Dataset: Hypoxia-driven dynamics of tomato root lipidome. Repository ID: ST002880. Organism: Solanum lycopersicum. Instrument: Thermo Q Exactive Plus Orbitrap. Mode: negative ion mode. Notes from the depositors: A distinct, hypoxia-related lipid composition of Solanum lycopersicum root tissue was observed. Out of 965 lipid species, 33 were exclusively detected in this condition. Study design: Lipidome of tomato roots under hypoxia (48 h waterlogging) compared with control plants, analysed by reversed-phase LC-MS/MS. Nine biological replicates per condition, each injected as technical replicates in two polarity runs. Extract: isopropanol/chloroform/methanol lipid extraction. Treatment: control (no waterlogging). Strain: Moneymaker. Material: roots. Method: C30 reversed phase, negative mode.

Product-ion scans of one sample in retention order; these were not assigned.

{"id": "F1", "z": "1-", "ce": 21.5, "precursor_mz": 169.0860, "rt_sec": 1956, "masses": [125.096,169.086,71.049,99.966,89.100,67.944,71.092], "heights": [100,27,10,4,4,4,4]}

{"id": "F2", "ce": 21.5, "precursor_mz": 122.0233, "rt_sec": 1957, "masses": [122.023,94.028,61.987,93.872], "heights": [100,34,13,9]}

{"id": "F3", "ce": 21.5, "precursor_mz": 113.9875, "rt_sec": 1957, "masses": [68.994,69.998,113.987,59.049,70.965,57.033,97.929,70.961], "heights": [100,88,21,6,6,5,5,3]}

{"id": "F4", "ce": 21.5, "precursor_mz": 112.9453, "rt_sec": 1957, "masses": [68.994], "heights": [100]}

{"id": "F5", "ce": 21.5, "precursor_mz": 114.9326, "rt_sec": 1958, "masses": [114.933,68.994,99.924,97.930], "heights": [100,66,38,10]}

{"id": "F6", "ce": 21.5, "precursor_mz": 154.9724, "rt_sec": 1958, "masses": [112.984,60.986,68.994,58.990,71.020,111.080], "heights": [100,24,17,12,11,3]}

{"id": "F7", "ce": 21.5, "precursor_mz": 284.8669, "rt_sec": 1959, "masses": [252.877,112.984,158.889,284.867], "heights": [100,12,12,3]}

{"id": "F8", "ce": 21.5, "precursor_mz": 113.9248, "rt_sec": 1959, "masses": [68.994,69.998,113.925,59.049,57.033], "heights": [100,80,28,4,4]}

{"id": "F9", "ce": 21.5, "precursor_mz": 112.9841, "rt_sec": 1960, "masses": [68.994,112.984], "heights": [100,9]}

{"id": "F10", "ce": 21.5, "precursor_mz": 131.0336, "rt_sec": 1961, "masses": [113.925,87.044,99.924,131.034], "heights": [100,72,62,47]}

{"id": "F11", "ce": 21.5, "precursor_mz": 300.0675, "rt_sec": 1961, "masses": [112.984,255.929,211.938,187.942,263.889,231.931,243.929,53.981], "heights": [100,22,12,10,9,8,5,4]}

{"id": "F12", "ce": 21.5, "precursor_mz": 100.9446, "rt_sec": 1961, "masses": [100.945,70.022], "heights": [100,2]}
